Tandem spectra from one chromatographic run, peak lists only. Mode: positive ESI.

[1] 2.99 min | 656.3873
656.3923 (100), 583.2460 (56), 639.3032 (43), 621.4311 (19), 520.1928 (14), 509.4134 (14), 638.4234 (12), 507.3540 (11), 465.3634 (10), 447.3440 (10), 411.2333 (9), 365.1967 (9), 556.1718 (7), 639.3228 (6), 165.1093 (4), 613.3822 (4), 527.1638 (4), 195.0396 (3), 139.0708 (2)

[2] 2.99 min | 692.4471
692.4460 (100), 632.1817 (10), 674.4219 (9), 184.0712 (7), 675.4883 (6), 520.3215 (5), 632.1435 (4), 208.1581 (3), 674.4512 (3), 184.0887 (2), 195.0370 (2)

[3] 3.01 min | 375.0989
359.0632 (100), 268.9993 (59), 357.0744 (29), 271.0068 (21), 232.9840 (20), 314.9852 (18), 315.0025 (14), 375.0991 (10), 73.0489 (9), 270.9906 (8), 293.0058 (4), 195.0340 (4)

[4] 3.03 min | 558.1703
375.0980 (100), 373.0975 (85), 359.0664 (73), 357.0678 (59), 374.1008 (49), 558.1703 (48), 358.0683 (31), 225.0624 (28), 268.9973 (28), 223.0636 (24), 283.0482 (23), 541.1426 (22), 285.0481 (17), 224.0645 (17), 372.1031 (13), 523.1494 (12), 209.0320 (12), 281.0471 (12), 226.0640 (11), 356.0673 (11), 282.0521 (9), 269.9940 (9)

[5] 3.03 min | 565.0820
371.0536 (100), 195.0352 (26), 329.0059 (14), 565.0809 (7), 310.9984 (6), 268.9483 (4), 116.9678 (3)

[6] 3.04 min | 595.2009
595.2004 (100), 59.0639 (61), 401.1940 (44), 401.2206 (4), 58.8891 (3), 195.0350 (3)

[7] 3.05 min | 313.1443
149.0239 (100), 91.0554 (69), 211.2057 (15), 118.0881 (8), 205.0822 (7), 57.0746 (6), 119.0873 (6), 239.0643 (4), 212.0605 (4)

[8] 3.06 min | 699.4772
681.4186 (100), 638.3076 (97), 639.2951 (83), 195.0330 (76), 601.5044 (67), 564.3956 (52), 535.4110 (51), 505.3640 (37), 359.1353 (31), 639.3843 (28), 280.2585 (27), 612.4760 (27), 261.1169 (27), 59.0681 (25), 184.0735 (22), 630.4752 (14)

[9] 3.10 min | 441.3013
441.2974 (100), 149.1315 (46), 137.1025 (37), 151.0796 (36), 380.3519 (25), 423.3401 (17), 137.1297 (15), 219.1012 (12), 423.3213 (9), 57.0719 (6), 221.1449 (6), 179.0732 (6), 159.1171 (5), 81.0753 (4)

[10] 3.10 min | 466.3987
294.3129 (100), 466.4002 (77), 312.3307 (61), 449.3814 (45), 448.3217 (26), 449.1481 (19), 448.3040 (14), 392.2856 (13), 448.3420 (12), 449.3410 (11), 414.3360 (11), 449.4083 (9), 432.3427 (8), 431.3381 (8), 59.0652 (6), 57.0770 (4), 195.0372 (4)

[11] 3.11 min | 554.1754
371.1008 (100), 355.0706 (78), 223.0627 (33), 281.0511 (26), 267.0000 (21), 554.1806 (16), 207.0315 (13), 537.1504 (13), 297.0790 (6), 519.1343 (5), 73.0489 (4), 445.1269 (4)

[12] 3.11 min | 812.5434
812.5347 (100), 618.1813 (12), 617.1808 (4), 184.0722 (3), 794.5582 (3), 794.4917 (3), 627.5275 (2), 671.5081 (2), 794.5244 (2), 777.5453 (2), 795.4816 (1), 337.2704 (1), 776.4886 (1), 327.1942 (1), 727.5131 (1), 405.2334 (1), 616.1973 (1), 653.4795 (1), 619.3835 (1), 449.2925 (1), 794.4652 (1), 544.3625 (1)

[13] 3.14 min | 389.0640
195.0363 (100), 116.9690 (34), 371.0549 (18), 389.0657 (6), 134.9794 (5)

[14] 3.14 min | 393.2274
149.0232 (100), 195.0347 (35), 116.9679 (25), 352.3108 (14), 393.2294 (14), 279.1605 (13), 261.1502 (10), 375.3241 (9), 350.9915 (9), 113.1365 (8), 71.0874 (7), 195.0491 (7), 167.0323 (4), 376.2565 (3)

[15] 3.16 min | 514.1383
403.0326 (100), 479.1000 (54), 135.0627 (37), 419.0654 (26), 324.9852 (14), 341.0143 (14), 197.0790 (14), 329.0134 (14), 497.1234 (11), 421.0447 (9), 386.9951 (8), 497.1003 (7), 419.0975 (4), 401.0707 (4), 387.0209 (3)

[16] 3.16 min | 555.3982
372.1015 (100), 555.3972 (92), 371.1028 (70), 356.0746 (58), 355.0705 (40), 281.0515 (24), 59.0639 (24), 224.0641 (23), 282.0570 (19), 207.0305 (17), 342.0156 (15), 267.9977 (14), 223.0622 (12), 537.3674 (10), 430.1006 (10), 266.9911 (10), 537.4175 (9), 316.0992 (7), 553.6519 (7), 73.0512 (7), 153.0995 (5), 538.1666 (5)

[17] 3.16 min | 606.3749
606.3744 (100), 215.0959 (43), 392.2885 (41), 217.0175 (39), 412.0525 (27), 588.0409 (26), 218.0186 (24), 184.0742 (14), 465.3645 (13), 478.3218 (12), 294.3127 (11), 411.0468 (11), 412.0709 (7), 548.3242 (6), 465.3453 (4), 141.0509 (3), 217.1180 (3), 490.3606 (2), 411.0564 (2)

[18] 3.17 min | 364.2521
323.2273 (100), 329.2962 (27), 347.3108 (14), 341.2352 (14), 255.2615 (7), 254.2562 (6), 347.3270 (5), 322.2013 (5)

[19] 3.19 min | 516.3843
405.0315 (100), 516.3780 (53), 480.3430 (21), 498.3519 (16), 481.0282 (16), 481.3529 (16), 341.0148 (13), 323.2200 (13), 427.0080 (10), 326.9881 (9), 343.0143 (7), 137.0563 (6), 73.0482 (4), 197.1023 (3)

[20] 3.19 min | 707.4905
309.2120 (100), 689.4794 (77), 547.3198 (34), 647.4770 (26), 647.3888 (24), 345.3019 (24), 667.4983 (22), 665.4662 (22), 328.2903 (19), 184.0718 (19), 327.2194 (17), 327.2908 (17), 615.4089 (17), 513.3597 (16), 663.4536 (13), 661.3660 (13), 323.2258 (12), 489.3280 (11), 463.2786 (11), 463.2968 (11), 363.3636 (10), 171.1008 (9)

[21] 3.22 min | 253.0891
195.0361 (100), 116.9693 (84), 59.0644 (44), 253.0885 (9), 134.9798 (8), 114.9526 (4), 88.9388 (3)

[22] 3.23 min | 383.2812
323.2252 (100), 341.2336 (8), 324.2288 (5)

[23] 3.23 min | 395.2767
395.2767 (100), 201.0434 (32), 140.9862 (5), 98.9405 (3), 219.0542 (2), 240.1923 (1), 377.3627 (1)

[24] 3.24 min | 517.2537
517.2523 (100), 232.9833 (34), 250.9930 (6), 146.8745 (5), 136.0652 (5), 148.8893 (4), 405.0311 (4), 323.2318 (2), 344.0714 (2), 343.0177 (2), 422.0656 (2), 415.1611 (2), 406.0306 (2), 406.0475 (2), 217.0120 (2), 482.1037 (1), 195.0323 (1), 135.0625 (1), 404.0665 (1), 389.0109 (1)

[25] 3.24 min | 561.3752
561.3754 (100), 217.0178 (40), 501.3570 (10), 501.2775 (8), 543.3699 (3), 520.2559 (2)

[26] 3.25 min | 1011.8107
1011.8108 (100), 667.5185 (100), 727.5458 (8), 309.2106 (5), 727.5197 (3), 993.5969 (3), 951.5480 (3)

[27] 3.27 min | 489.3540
489.3549 (100), 471.3402 (11), 471.3879 (8), 294.9932 (6), 309.2502 (4), 429.0017 (2), 387.2606 (2), 429.3062 (2), 429.0323 (2), 429.0907 (2), 416.3331 (1)

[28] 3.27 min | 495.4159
477.3632 (100), 217.0167 (63), 478.3378 (43), 259.0666 (42), 435.2401 (41), 59.0615 (38), 137.1350 (23), 149.0961 (16), 478.3592 (14), 435.3667 (14), 156.0628 (8)

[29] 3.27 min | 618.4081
517.2557 (100), 232.9794 (20), 559.1850 (17), 600.1673 (14), 499.1479 (13), 477.3678 (13), 463.0104 (12), 445.0371 (12), 341.3099 (12), 195.0405 (6), 341.3020 (5), 180.1369 (4), 535.2798 (3)

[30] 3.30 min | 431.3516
237.0830 (100), 195.0364 (74), 431.3505 (66), 116.9686 (24), 415.0388 (11), 389.3462 (5), 167.0657 (5), 217.0131 (4), 134.9802 (4), 371.2427 (3), 152.9880 (3)

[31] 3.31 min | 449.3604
431.3497 (100), 449.3591 (32), 431.3846 (20), 255.0043 (18), 431.1190 (10), 413.3413 (10), 207.0324 (9), 116.9666 (8), 167.0761 (6), 209.0303 (5), 403.3777 (5), 179.0697 (5), 389.3364 (5), 372.9842 (5), 151.0786 (5), 105.0693 (4), 167.1204 (3)

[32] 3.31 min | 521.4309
503.3707 (100), 461.3599 (48), 195.0334 (31), 443.3508 (26), 59.0637 (17), 177.0959 (13), 354.3304 (9), 321.2032 (9), 135.1221 (9), 293.2174 (8), 59.0752 (7), 425.3436 (5)

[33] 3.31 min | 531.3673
531.3635 (100), 250.1770 (15), 337.3149 (9), 413.2169 (4), 217.0204 (3), 339.2828 (2)

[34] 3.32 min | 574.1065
462.9972 (100), 539.0681 (80), 479.0297 (47), 400.9807 (44), 384.9541 (37), 197.0790 (21), 135.0651 (19), 388.9807 (14), 401.0050 (11), 481.0139 (5), 557.0758 (4), 326.9682 (3)

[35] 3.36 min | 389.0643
195.0360 (100), 116.9686 (33), 371.0540 (14), 134.9784 (5), 389.0618 (5)

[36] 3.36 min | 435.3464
435.3465 (100), 195.0348 (25), 153.0512 (22), 225.1030 (20), 375.2440 (17), 379.2793 (15), 352.2015 (14), 417.3753 (12), 133.0987 (11), 205.1591 (11), 184.0597 (10), 116.9668 (10), 295.1888 (10), 165.1312 (10), 203.1787 (8), 417.3335 (8), 334.2725 (7), 111.1182 (6), 107.0929 (6), 209.1159 (6), 195.0983 (5), 161.1351 (5)

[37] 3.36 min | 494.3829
494.3817 (100), 476.3714 (21), 434.3596 (15), 458.3664 (13), 333.2649 (7), 445.1201 (7), 418.3283 (7), 418.3658 (7), 390.3365 (6), 142.0809 (6), 416.3471 (5), 430.3610 (3), 460.3746 (2), 237.0751 (1)

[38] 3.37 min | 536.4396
536.4399 (100), 478.3869 (59), 460.4066 (32), 460.3701 (21), 59.0663 (13), 442.3655 (6), 399.0492 (5), 281.0539 (4), 403.3560 (4), 399.0280 (3), 313.2703 (2)

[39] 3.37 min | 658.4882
623.4457 (100), 467.3681 (85), 385.2202 (82), 641.4657 (67), 367.2084 (64), 483.3704 (31), 600.3777 (31), 195.0352 (27), 453.3585 (26), 640.4183 (25), 213.1103 (17), 623.1523 (17), 385.2459 (16), 617.1690 (12), 313.2740 (12), 469.3680 (11), 446.3873 (11), 141.0885 (8), 227.1233 (8), 469.3481 (7), 453.3390 (7), 171.1072 (7)

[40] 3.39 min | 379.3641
361.3572 (100), 149.0242 (31), 379.3663 (14), 361.3798 (11), 243.1051 (10), 95.0606 (9), 261.1458 (8), 249.0755 (5), 251.1919 (4)

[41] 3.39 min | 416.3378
381.2965 (100), 339.2902 (77), 117.0544 (35), 399.3162 (12), 398.3528 (12), 247.2437 (12), 356.0880 (12), 375.2094 (9), 356.2610 (6), 83.0690 (4), 304.0889 (4)

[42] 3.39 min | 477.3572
477.3555 (100), 169.0531 (39), 459.3524 (22), 435.3422 (20), 417.3339 (19), 151.0371 (12), 195.0285 (9), 195.0614 (8), 153.0578 (6), 235.1310 (6), 95.0881 (5), 81.0787 (4), 71.0923 (3), 99.0470 (2)

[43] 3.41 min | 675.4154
195.0363 (100), 534.4295 (7), 615.3286 (6), 116.9672 (4), 617.1859 (4), 615.1871 (4), 134.9770 (4), 184.0733 (3)

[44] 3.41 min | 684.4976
684.4984 (100), 649.4698 (50), 385.2207 (26), 495.3658 (20), 227.1285 (14), 509.3825 (14), 479.3788 (14), 493.3786 (6), 667.4724 (6), 493.4000 (5), 649.4130 (4), 639.3653 (4), 525.3361 (4), 494.3546 (3), 430.3420 (3), 393.2307 (3), 649.5083 (3), 490.4028 (2), 489.3881 (2), 341.0170 (2)

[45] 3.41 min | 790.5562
790.5523 (100), 772.5447 (19), 184.0741 (13), 754.4678 (2), 773.5220 (1), 649.4791 (1), 754.5322 (1), 313.2760 (1), 773.6162 (1), 339.2952 (1), 125.0015 (1), 755.5121 (1)

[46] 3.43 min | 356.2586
356.2580 (100), 164.1061 (37), 191.1430 (32), 338.2474 (12), 308.2891 (11), 246.2175 (7), 191.1658 (6), 77.0470 (6), 135.1162 (5), 75.0286 (2)

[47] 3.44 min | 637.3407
637.3389 (100), 526.0166 (40), 463.9970 (24), 581.2611 (23), 542.0485 (20), 447.9677 (14), 385.9527 (11), 353.1867 (11), 525.0154 (9), 463.0006 (8), 525.1766 (6), 602.0787 (6), 384.9511 (6), 297.1247 (4), 403.9613 (4), 393.0918 (4), 446.9682 (3), 541.0605 (3), 620.0914 (2), 165.0301 (2), 619.0144 (2), 241.0547 (2)

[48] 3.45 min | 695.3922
695.3929 (100), 501.3538 (15), 503.3740 (6), 637.3277 (4), 660.4243 (3), 59.0644 (2), 580.5258 (2), 660.4877 (2), 605.4010 (2), 184.0715 (2), 580.5483 (1), 215.0015 (1), 677.4639 (1)

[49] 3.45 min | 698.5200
698.5187 (100), 504.3754 (48), 217.0181 (29), 529.3910 (19), 613.4836 (18), 629.4761 (14), 335.2571 (11), 503.3690 (10), 611.4638 (8), 218.0221 (8), 489.3528 (7), 351.2546 (6), 229.1444 (5), 277.2178 (5), 638.3158 (5), 515.3779 (4), 545.3846 (4), 638.1693 (4), 353.2676 (4), 601.4742 (3), 696.3253 (3), 269.1723 (3)

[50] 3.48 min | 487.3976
487.3972 (100), 469.3833 (31), 451.3767 (13), 441.3830 (2), 427.0082 (2), 423.3754 (2), 407.3908 (2), 324.9086 (2), 445.3609 (1), 426.3698 (1), 425.4004 (1), 485.8400 (1), 470.3386 (1)

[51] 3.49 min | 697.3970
503.3701 (100), 697.4004 (71), 217.0179 (55), 637.2994 (4)

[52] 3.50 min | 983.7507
503.3702 (100), 983.7487 (37)

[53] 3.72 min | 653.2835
653.2817 (100), 597.2186 (31), 541.1559 (16), 409.0624 (3), 329.0950 (3), 485.0956 (2), 385.1656 (1), 352.9996 (1)

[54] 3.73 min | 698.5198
698.5184 (100), 663.4815 (30), 399.2386 (26), 509.3806 (17), 493.3873 (13), 227.1271 (10), 491.3707 (9), 557.4240 (6), 638.3068 (5), 645.4691 (5), 681.4847 (4), 381.2310 (4), 629.4807 (4), 680.4169 (4), 611.4593 (3), 155.1065 (3), 171.1018 (3), 229.1454 (3), 467.3752 (2), 640.4365 (2), 341.3036 (2), 653.3000 (2)

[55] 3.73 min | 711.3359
711.3374 (100), 538.0151 (79), 616.0636 (36), 135.0614 (28), 537.0185 (25), 464.0023 (16), 676.1014 (14), 59.0639 (12), 197.0764 (11), 676.1282 (11), 600.0276 (10), 651.3329 (9), 693.4677 (6), 651.1907 (6), 517.3523 (6), 651.1422 (5), 600.0440 (4), 136.0644 (4), 195.0567 (3)

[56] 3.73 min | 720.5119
526.4393 (100), 702.4999 (55), 525.4208 (45), 685.1497 (21), 684.4815 (21), 662.4619 (20), 506.4152 (18), 702.4584 (16), 667.4702 (15), 660.4567 (15), 605.5385 (15), 186.0750 (11), 579.3998 (10), 559.3929 (9)

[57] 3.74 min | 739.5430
739.5406 (100), 721.5031 (8), 59.0662 (5), 721.4675 (4), 722.4768 (4), 556.4775 (3), 720.3559 (3)

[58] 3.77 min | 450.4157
347.3165 (100), 341.0530 (47), 433.3857 (31), 433.4067 (12), 347.3435 (11), 151.0955 (10), 256.1694 (9), 133.0894 (7), 267.0024 (6), 73.0496 (3)

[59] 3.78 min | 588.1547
477.0531 (100), 326.9651 (59), 415.0363 (49), 135.0632 (43), 493.0858 (36), 588.1516 (21), 403.0333 (19), 465.0498 (13), 553.1287 (12), 394.0993 (8), 388.9831 (7), 344.9766 (6), 571.1243 (5), 394.0530 (5), 481.0779 (5), 341.0128 (4), 477.0006 (4)

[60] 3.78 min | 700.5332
700.5340 (100), 531.4056 (23), 615.4998 (18), 682.4836 (13), 665.4930 (12), 337.2761 (11), 409.2574 (10), 613.4772 (9), 353.2798 (7), 682.5182 (6), 559.4330 (5), 631.4954 (5), 335.2585 (5), 229.1452 (5), 659.2750 (5), 682.3362 (5), 383.2432 (4), 351.2529 (4), 503.3699 (4), 489.3638 (4), 184.0742 (4), 614.4924 (3)

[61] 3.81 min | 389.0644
195.0363 (100), 116.9689 (33), 371.0547 (17), 389.0656 (5), 134.9793 (5)

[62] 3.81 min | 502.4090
467.3731 (100), 229.1442 (50), 502.4074 (50), 313.2720 (46), 116.9701 (14), 195.0329 (13), 178.0462 (12), 418.3676 (10), 155.1083 (8), 239.2368 (5), 467.2935 (5), 418.3764 (5), 134.9776 (4), 229.1123 (3)

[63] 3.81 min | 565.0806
371.0546 (100), 195.0354 (30), 329.0062 (14), 565.0836 (9), 310.9985 (6), 268.9500 (4), 353.0432 (4), 116.9676 (3)

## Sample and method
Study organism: Homo sapiens/Rattus norvegicus
Method: QTOF positive mode
Title: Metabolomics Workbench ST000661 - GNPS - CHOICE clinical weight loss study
